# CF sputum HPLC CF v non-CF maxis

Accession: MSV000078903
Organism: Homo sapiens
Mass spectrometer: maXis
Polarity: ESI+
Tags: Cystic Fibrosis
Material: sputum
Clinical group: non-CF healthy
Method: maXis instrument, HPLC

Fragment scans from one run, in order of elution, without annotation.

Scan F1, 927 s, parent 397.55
-----
188.08, 100
294.18, 62
324.67, 54
205.11, 43
260.15, 38
159.10, 27
146.07, 23
139.10, 22
183.15, 22
325.18, 19
333.19, 18
101.07, 14
132.09, 14
355.17, 14
206.11, 13
333.69, 13
246.15, 13
260.65, 12
190.08, 12
226.12, 12
324.13, 11
187.09, 11
338.15, 11
129.07, 10
266.18, 10
258.11, 10
310.67, 10
388.70, 10
-----

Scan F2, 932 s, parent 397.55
-----
188.08, 100
294.18, 66
159.10, 40
205.10, 31
146.07, 26
324.68, 25
189.08, 25
258.11, 24
333.19, 24
388.70, 21
260.15, 17
181.10, 17
246.15, 16
246.66, 15
249.16, 15
101.07, 15
240.11, 14
310.68, 14
226.13, 14
374.71, 14
132.08, 13
139.10, 13
204.64, 13
266.18, 13
325.18, 12
380.19, 12
205.14, 12
355.17, 12
-----

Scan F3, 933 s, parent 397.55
-----
188.08, 100
294.18, 52
146.07, 42
159.10, 32
226.13, 28
355.17, 26
260.15, 26
205.10, 24
324.67, 21
333.19, 21
101.07, 20
183.15, 19
246.15, 15
249.16, 15
295.18, 15
240.11, 15
132.08, 14
189.08, 14
260.64, 12
374.71, 12
211.10, 12
266.18, 12
375.21, 12
388.70, 12
325.18, 11
119.06, 10
206.11, 10
79.29, 9
-----

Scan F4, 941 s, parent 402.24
-----
173.13, 100
254.17, 20
174.13, 15
237.14, 15
201.13, 14
203.11, 12
202.13, 10
255.17, 8
293.17, 7
384.67, 7
198.94, 7
238.18, 7
270.08, 7
284.81, 7
303.68, 7
105.47, 6
204.12, 6
210.08, 6
332.15, 6
253.17, 6
185.17, 6
186.12, 6
373.36, 6
50.50, 5
112.09, 5
182.02, 5
302.17, 5
118.07, 5
-----

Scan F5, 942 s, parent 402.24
-----
173.13, 100
254.17, 41
174.14, 24
185.10, 18
237.14, 17
302.18, 17
113.07, 15
201.13, 14
302.68, 13
212.15, 13
203.11, 11
200.84, 9
203.15, 9
235.66, 9
350.19, 9
384.22, 9
49.60, 9
97.98, 9
169.14, 9
88.22, 8
159.13, 8
173.68, 8
263.66, 8
115.09, 8
173.07, 8
195.12, 8
205.11, 8
356.22, 8
-----

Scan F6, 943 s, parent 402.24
-----
173.13, 100
254.17, 22
237.15, 20
302.17, 18
128.11, 11
174.14, 10
373.25, 9
201.13, 9
203.11, 8
359.22, 8
195.12, 7
384.22, 6
185.11, 6
163.84, 6
350.18, 6
263.17, 5
99.10, 5
187.12, 5
194.13, 5
236.62, 5
158.53, 5
227.65, 5
261.09, 5
188.16, 5
224.90, 5
179.16, 4
187.49, 4
204.12, 4
-----

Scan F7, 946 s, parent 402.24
-----
173.13, 100
174.14, 25
302.18, 20
235.65, 15
237.15, 10
201.13, 9
203.11, 9
203.14, 8
302.67, 8
159.11, 8
254.17, 8
350.18, 8
373.25, 7
191.26, 7
173.08, 7
384.21, 7
132.11, 6
144.60, 6
328.15, 6
173.74, 5
227.19, 5
238.15, 5
128.11, 5
162.13, 5
274.15, 5
356.22, 5
373.29, 5
77.08, 5
-----

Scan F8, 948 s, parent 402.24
-----
173.14, 100
174.14, 22
302.18, 21
201.13, 15
203.14, 13
293.67, 12
203.11, 11
350.18, 11
202.13, 10
254.17, 9
384.22, 9
128.11, 8
171.08, 8
187.12, 8
258.18, 8
219.14, 8
181.59, 8
173.18, 7
383.33, 7
131.90, 7
172.58, 7
175.15, 7
194.14, 7
217.17, 7
221.14, 7
314.22, 7
332.19, 7
120.08, 7
-----

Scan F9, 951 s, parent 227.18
-----
100.12, 100
101.12, 14
98.97, 13
164.92, 13
126.98, 12
100.00, 10
91.06, 9
118.97, 9
161.92, 9
112.10, 8
148.12, 8
100.08, 8
113.08, 8
178.94, 8
182.16, 8
219.96, 8
68.27, 7
85.48, 7
99.96, 7
115.97, 7
209.17, 7
111.05, 7
150.99, 7
116.98, 7
126.09, 7
164.94, 6
180.07, 6
179.07, 6
-----

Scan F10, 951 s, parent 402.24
-----
173.13, 100
203.11, 19
201.13, 14
202.13, 12
254.17, 12
158.09, 10
302.18, 10
143.12, 9
243.64, 9
354.70, 9
249.16, 9
344.39, 9
120.08, 8
170.07, 8
373.25, 8
235.66, 8
249.53, 8
253.00, 8
356.22, 8
99.09, 7
113.07, 7
185.12, 7
323.58, 7
332.18, 7
399.32, 7
109.09, 7
130.05, 7
188.02, 7
-----

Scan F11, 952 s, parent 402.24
-----
173.13, 100
254.17, 23
174.14, 20
235.66, 14
203.11, 11
201.13, 10
128.11, 9
203.14, 9
402.23, 9
237.14, 8
172.98, 7
249.19, 7
61.01, 6
341.21, 6
201.63, 6
284.64, 6
358.09, 6
249.65, 6
267.61, 6
359.24, 6
87.28, 6
155.52, 6
191.61, 6
237.18, 6
357.22, 6
384.23, 6
385.31, 6
59.07, 5
-----

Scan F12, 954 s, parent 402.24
-----
173.13, 100
254.17, 23
174.14, 19
201.13, 16
203.11, 14
302.18, 11
113.07, 8
202.14, 8
384.21, 7
293.16, 7
128.11, 6
402.25, 6
237.14, 6
173.05, 5
324.66, 5
193.17, 5
212.14, 5
188.13, 5
244.65, 5
284.21, 5
129.11, 4
176.12, 4
192.12, 4
259.16, 4
171.12, 4
273.13, 4
122.09, 4
148.17, 4
-----

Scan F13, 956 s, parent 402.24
-----
173.13, 100
254.17, 23
201.13, 17
237.14, 11
128.11, 9
302.18, 9
384.21, 8
203.11, 8
250.13, 8
174.14, 8
194.13, 8
350.18, 8
185.11, 7
255.17, 7
235.65, 6
212.15, 5
233.10, 5
137.09, 5
203.14, 5
373.25, 4
402.24, 4
202.14, 4
217.15, 4
227.18, 4
110.08, 3
201.63, 3
350.23, 3
187.13, 3
-----

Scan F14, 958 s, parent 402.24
-----
173.13, 100
201.13, 21
174.14, 15
254.17, 14
302.18, 13
384.21, 11
203.15, 11
237.14, 10
136.08, 9
350.18, 8
373.25, 7
203.11, 7
235.66, 6
250.13, 6
128.11, 6
133.07, 6
245.14, 4
255.17, 4
124.14, 4
160.61, 4
194.14, 4
226.13, 4
234.13, 4
121.09, 4
212.15, 4
279.16, 4
302.67, 4
386.22, 4
-----

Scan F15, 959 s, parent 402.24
-----
173.13, 100
201.13, 31
254.17, 17
303.18, 14
250.13, 13
194.13, 13
233.09, 13
391.22, 10
242.16, 8
314.22, 8
84.87, 8
203.11, 8
302.18, 8
255.17, 7
128.12, 7
158.06, 7
185.11, 7
217.14, 7
225.10, 7
235.65, 7
76.33, 6
132.93, 6
203.14, 6
227.18, 6
250.16, 6
304.68, 6
305.18, 6
392.22, 6
-----

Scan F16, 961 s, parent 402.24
-----
173.13, 100
203.15, 25
201.13, 21
203.11, 19
254.17, 14
133.07, 12
202.13, 11
250.13, 11
204.16, 11
174.14, 10
302.18, 10
351.18, 8
384.22, 8
249.65, 7
173.49, 6
240.15, 6
261.68, 6
356.22, 6
106.56, 6
128.11, 6
130.27, 6
185.11, 6
237.14, 6
253.63, 6
285.18, 6
103.04, 5
175.14, 5
212.15, 5
-----

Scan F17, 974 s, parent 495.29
-----
173.13, 100
201.13, 37
205.13, 35
116.07, 23
106.05, 18
174.14, 16
227.18, 14
427.29, 12
202.14, 11
396.23, 11
292.67, 11
284.18, 11
300.20, 10
329.21, 10
479.38, 10
185.10, 9
320.70, 9
433.96, 9
120.08, 9
159.13, 9
197.14, 9
235.66, 9
343.21, 9
369.24, 9
388.26, 9
77.60, 8
85.11, 8
222.63, 8
-----

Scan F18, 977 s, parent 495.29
-----
173.13, 100
201.13, 38
174.14, 15
395.24, 15
106.06, 14
396.23, 11
389.24, 9
401.23, 9
195.12, 7
319.70, 7
118.09, 7
204.14, 7
402.27, 7
260.60, 7
293.17, 7
294.18, 7
295.57, 7
128.11, 6
175.14, 6
205.12, 6
233.17, 6
252.16, 6
301.70, 6
382.68, 6
386.23, 6
418.84, 6
267.16, 6
347.20, 6
-----

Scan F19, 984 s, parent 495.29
-----
173.13, 100
201.13, 34
205.12, 20
106.05, 16
174.14, 14
333.70, 14
293.18, 12
276.68, 11
116.07, 11
255.18, 11
334.18, 9
167.11, 9
390.21, 9
64.94, 8
117.34, 8
210.92, 8
157.10, 7
188.08, 7
358.26, 7
416.63, 7
284.65, 7
328.70, 7
159.21, 6
173.07, 6
231.11, 6
356.74, 6
395.24, 6
159.12, 6
-----

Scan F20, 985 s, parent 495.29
-----
173.13, 100
201.13, 29
106.05, 18
328.70, 9
293.17, 8
174.14, 8
386.22, 8
395.74, 8
293.68, 7
395.23, 7
202.13, 7
286.18, 7
205.12, 6
340.20, 5
233.17, 5
333.70, 5
401.24, 5
433.80, 5
120.09, 4
319.70, 4
413.82, 4
118.84, 4
130.43, 4
195.12, 4
201.08, 4
285.16, 4
296.19, 4
117.08, 4
-----

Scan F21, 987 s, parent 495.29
-----
173.13, 100
201.13, 38
106.05, 29
293.17, 20
395.22, 14
174.14, 13
205.13, 12
389.22, 12
128.11, 11
328.70, 9
113.12, 9
334.21, 9
145.06, 8
185.10, 8
284.66, 8
294.68, 8
342.72, 8
215.14, 8
396.24, 8
413.24, 8
116.07, 8
150.49, 8
270.18, 8
284.17, 8
300.88, 8
379.78, 8
395.73, 8
401.68, 8
-----

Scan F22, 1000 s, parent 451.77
-----
173.13, 100
351.70, 19
174.14, 14
293.17, 14
118.09, 12
217.14, 12
254.17, 11
401.25, 11
235.65, 10
187.12, 9
172.98, 9
302.19, 9
128.11, 8
249.66, 8
434.08, 8
163.86, 8
172.90, 8
342.71, 8
363.10, 8
303.68, 7
405.21, 7
206.11, 7
219.12, 7
334.59, 7
402.23, 7
201.13, 6
251.96, 6
259.11, 6
-----

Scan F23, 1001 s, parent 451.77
-----
173.13, 100
201.13, 17
351.71, 16
302.18, 13
352.22, 11
449.25, 11
174.14, 10
401.24, 8
402.25, 7
235.65, 6
277.69, 6
104.06, 6
195.13, 6
128.11, 5
270.17, 5
293.00, 5
229.15, 5
155.12, 5
189.09, 5
258.10, 5
293.17, 5
173.00, 5
352.71, 5
118.09, 5
129.18, 5
342.70, 5
268.39, 4
271.17, 4
-----

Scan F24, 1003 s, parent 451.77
-----
173.13, 100
201.13, 14
302.18, 13
254.17, 12
118.09, 12
174.14, 10
128.11, 6
351.71, 6
352.21, 6
293.67, 5
342.70, 5
250.15, 4
303.20, 4
336.72, 4
401.24, 4
169.14, 4
235.66, 4
328.70, 4
185.10, 4
215.14, 4
317.67, 4
132.09, 3
116.94, 3
125.08, 3
376.74, 3
287.16, 3
202.13, 3
205.13, 3
-----

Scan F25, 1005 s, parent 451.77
-----
173.13, 100
174.14, 29
201.13, 17
118.09, 16
293.17, 12
128.11, 10
351.71, 9
352.21, 9
401.24, 9
279.17, 9
254.17, 8
284.17, 6
302.18, 6
237.14, 5
449.26, 5
202.13, 4
173.10, 4
245.13, 4
293.67, 4
172.74, 4
297.08, 4
301.69, 4
230.09, 4
77.44, 3
235.65, 3
343.21, 3
276.18, 3
449.31, 3
-----

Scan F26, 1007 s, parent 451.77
-----
173.13, 100
174.14, 19
201.13, 19
118.09, 14
254.17, 10
235.66, 7
352.71, 6
128.11, 6
302.18, 6
351.72, 6
384.21, 5
279.67, 5
293.67, 5
342.71, 4
402.24, 4
185.10, 4
352.22, 4
373.24, 4
401.24, 4
449.27, 4
172.62, 3
356.28, 3
196.56, 3
249.65, 3
293.18, 3
120.06, 3
164.30, 3
356.22, 3
-----

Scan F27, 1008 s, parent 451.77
-----
173.13, 100
201.13, 26
235.65, 15
174.14, 10
351.72, 10
254.17, 10
205.12, 9
401.24, 9
118.09, 8
352.22, 7
302.18, 7
343.21, 6
449.25, 6
235.60, 5
341.21, 5
128.11, 4
320.72, 4
84.34, 4
188.08, 4
219.14, 4
295.10, 4
184.11, 4
292.92, 4
403.25, 4
217.14, 4
279.19, 4
287.18, 4
337.20, 4
-----

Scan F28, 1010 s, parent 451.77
-----
173.13, 100
201.13, 26
174.14, 14
351.71, 13
118.09, 12
254.17, 8
293.17, 8
401.24, 8
235.66, 7
279.17, 6
302.18, 6
128.11, 5
129.12, 5
205.13, 5
259.16, 4
270.17, 4
219.16, 4
352.22, 4
120.09, 4
293.67, 4
343.21, 3
191.64, 3
255.17, 3
187.63, 3
373.25, 3
271.18, 3
121.09, 3
293.71, 3
-----

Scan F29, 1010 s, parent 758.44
-----
187.11, 100
288.17, 23
188.12, 18
401.24, 8
500.31, 8
310.19, 7
502.25, 7
141.11, 5
171.11, 5
244.14, 5
666.38, 5
186.43, 5
74.31, 5
114.03, 5
329.19, 5
503.33, 5
614.41, 5
226.96, 4
-----

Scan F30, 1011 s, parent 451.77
-----
173.13, 100
201.13, 19
351.71, 11
174.14, 10
118.09, 7
254.17, 6
352.21, 6
401.25, 5
342.71, 4
293.17, 4
302.18, 4
237.14, 3
128.11, 3
235.65, 3
185.10, 3
279.18, 3
120.08, 3
202.13, 2
187.12, 2
402.25, 2
304.18, 2
245.13, 2
205.12, 2
194.14, 2
149.44, 2
323.14, 2
449.25, 2
125.91, 2
-----
